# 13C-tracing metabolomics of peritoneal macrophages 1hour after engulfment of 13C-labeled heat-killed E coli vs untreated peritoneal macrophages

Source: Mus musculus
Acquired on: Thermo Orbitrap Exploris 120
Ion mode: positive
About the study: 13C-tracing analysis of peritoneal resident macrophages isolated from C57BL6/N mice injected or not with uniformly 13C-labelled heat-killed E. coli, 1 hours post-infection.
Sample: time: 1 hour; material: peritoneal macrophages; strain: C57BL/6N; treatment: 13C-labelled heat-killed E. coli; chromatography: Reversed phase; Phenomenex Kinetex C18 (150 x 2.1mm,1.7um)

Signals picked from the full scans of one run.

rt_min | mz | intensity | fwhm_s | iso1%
1.91 | 233.078 | 8.1e4 | 1 | -
1.91 | 360.238 | 7.8e4 | 9 | -
1.91 | 154.986 | 7.3e4 | 3 | -
1.91 | 399.758 | 7.0e4 | 3 | -
1.92 | 119.014 | 3.8e5 | 13 | -
1.92 | 213.185 | 1.8e5 | 3 | -
1.92 | 140.068 | 8.8e4 | 9 | -
1.92 | 239.164 | 7.9e4 | 7 | -
1.92 | 182.981 | 7.7e4 | 2 | -
1.92 | 109.522 | 1.4e6 | 14 | -
1.92 | 522.356 | 6.1e5 | 2 | 26
1.92 | 110.023 | 4.3e5 | 6 | -
1.92 | 207.018 | 3.1e5 | 13 | -
1.92 | 141.983 | 2.2e5 | 13 | -
1.92 | 288.641 | 2.0e5 | 2 | -
1.92 | 433.298 | 1.7e5 | 2 | -
1.92 | 295.152 | 1.6e5 | 3 | -
1.92 | 197.154 | 1.4e5 | 6 | -
1.92 | 435.031 | 1.2e5 | 1 | -
1.92 | 219.195 | 1.2e5 | 2 | -
1.92 | 383.204 | 1.1e5 | 9 | -
1.92 | 385.748 | 1.0e5 | 8 | -
1.92 | 184.001 | 9.7e4 | 8 | -
1.92 | 359.309 | 7.5e4 | 2 | -
1.92 | 323.147 | 7.0e4 | 2 | -
1.93 | 335.106 | 1.2e6 | 2 | 17
1.93 | 160.043 | 6.3e5 | 2 | -
1.93 | 236.043 | 5.9e5 | 2 | -
1.93 | 215.530 | 5.1e5 | 2 | 21
1.93 | 176.071 | 4.7e5 | 2 | -
1.93 | 130.522 | 3.2e5 | 12 | -
1.93 | 110.023 | 1.8e5 | 13 | -
1.93 | 357.088 | 1.8e5 | 2 | -
1.93 | 131.035 | 1.7e5 | 6 | -
1.93 | 413.780 | 1.6e5 | 10 | -
1.93 | 110.026 | 9.8e4 | 3 | -
1.93 | 386.750 | 9.5e4 | 11 | -
1.93 | 401.250 | 8.5e4 | 10 | -
1.93 | 119.029 | 8.4e4 | 1 | -
1.93 | 131.534 | 1.0e6 | 14 | -
